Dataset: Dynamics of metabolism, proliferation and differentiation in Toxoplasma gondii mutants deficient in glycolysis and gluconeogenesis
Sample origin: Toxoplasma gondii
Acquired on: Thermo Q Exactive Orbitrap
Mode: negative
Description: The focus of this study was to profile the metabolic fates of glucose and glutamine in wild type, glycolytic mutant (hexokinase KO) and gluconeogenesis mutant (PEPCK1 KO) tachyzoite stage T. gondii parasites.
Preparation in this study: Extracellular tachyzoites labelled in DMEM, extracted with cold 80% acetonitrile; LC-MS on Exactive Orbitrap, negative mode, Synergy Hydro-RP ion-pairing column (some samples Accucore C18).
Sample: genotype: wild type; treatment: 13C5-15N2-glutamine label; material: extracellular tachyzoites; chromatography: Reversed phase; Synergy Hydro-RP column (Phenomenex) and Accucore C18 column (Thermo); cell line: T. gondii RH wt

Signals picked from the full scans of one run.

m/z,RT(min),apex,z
173.081,10.16,2.6e5,1
388.155,10.16,8.6e4,-
417.132,10.16,6.7e4,-
452.150,10.17,7.2e4,1
122.024,10.19,1.4e5,-
416.112,10.20,6.5e4,-
977.532,10.20,3.0e5,1
989.567,10.21,8.5e4,-
128.034,10.21,1.1e5,-
510.202,10.26,5.5e4,1
276.063,10.27,1.0e5,1
291.074,10.28,4.5e4,-
426.168,10.30,5.6e4,1
122.024,10.31,1.5e5,-
408.120,10.31,3.6e4,-
907.389,10.35,6.0e4,2
372.214,10.37,4.3e4,-
466.166,10.39,7.0e4,1
144.044,10.41,1.2e5,-
131.070,10.41,1.2e5,-
349.106,10.41,5.3e4,1
359.135,10.42,4.0e4,-
167.070,10.43,3.8e4,-
400.191,10.46,3.6e5,1
205.839,10.46,5.2e4,-
255.822,10.47,3.2e5,-
221.842,10.48,7.0e4,-
315.833,10.48,6.9e4,-
183.848,10.49,8.6e4,-
122.024,10.50,1.5e5,1
207.836,10.50,4.7e4,-
257.819,10.51,3.1e5,-
199.804,10.51,1.1e5,-
166.832,10.51,6.6e4,-
179.071,10.51,4.8e4,-
244.985,10.51,3.8e4,-
197.807,10.52,2.3e5,-
195.810,10.52,1.8e5,-
165.891,10.52,4.4e4,-
259.816,10.52,1.1e5,-
558.027,10.52,4.6e4,1
533.087,10.52,4.5e4,1
529.094,10.53,5.6e4,-
435.168,10.53,1.6e5,-
492.145,10.53,3.5e5,1
501.150,10.53,9.9e4,-
561.074,10.53,6.9e4,-
131.070,10.56,1.4e5,-
145.086,10.56,1.2e5,-
122.024,10.57,1.5e5,1
189.112,10.58,3.8e4,-
316.213,10.59,5.8e4,1
121.028,10.61,1.7e5,-
129.018,10.62,1.1e5,-
157.871,10.62,4.9e4,-
185.845,10.63,5.6e4,-
128.034,10.63,1.1e5,-
596.001,10.64,4.4e4,-
116.927,10.64,1.9e5,-
497.161,10.64,1.1e5,1
537.126,10.64,9.4e4,-
387.120,10.64,7.2e4,1
223.087,10.64,3.5e4,-
145.086,10.65,1.7e5,-
146.960,10.65,8.7e4,-
457.120,10.65,5.1e4,-
594.004,10.65,3.7e4,-
137.023,10.65,1.3e5,-
486.073,10.66,4.2e4,-
522.050,10.66,3.5e4,-
250.070,10.67,1.8e5,1
527.097,10.67,8.7e4,-
143.070,10.68,8.0e4,-
129.055,10.69,1.7e5,-
173.045,10.69,7.9e4,-
231.123,10.69,5.3e4,-
182.988,10.71,4.6e4,-
408.206,10.71,5.5e4,-
458.065,10.72,9.2e4,1
193.050,10.73,3.5e4,-
400.209,10.73,4.0e4,-
356.219,10.74,3.5e4,-
145.086,10.74,2.1e5,-
227.092,10.78,6.1e4,-
447.141,10.80,1.3e5,1
131.070,10.84,1.2e5,-
373.100,10.85,9.3e4,1
338.127,10.88,6.5e4,-
285.182,10.88,5.2e4,-
131.070,10.89,1.3e5,-
137.023,10.91,1.3e5,-
949.471,10.94,4.0e4,2
434.193,10.96,5.3e4,1
948.970,10.96,4.5e4,-
356.208,10.97,3.7e4,-
249.023,10.99,6.3e4,-
434.176,11.00,6.8e4,1
163.039,11.03,1.2e5,-
122.024,11.05,1.4e5,-
285.182,11.06,6.9e4,-
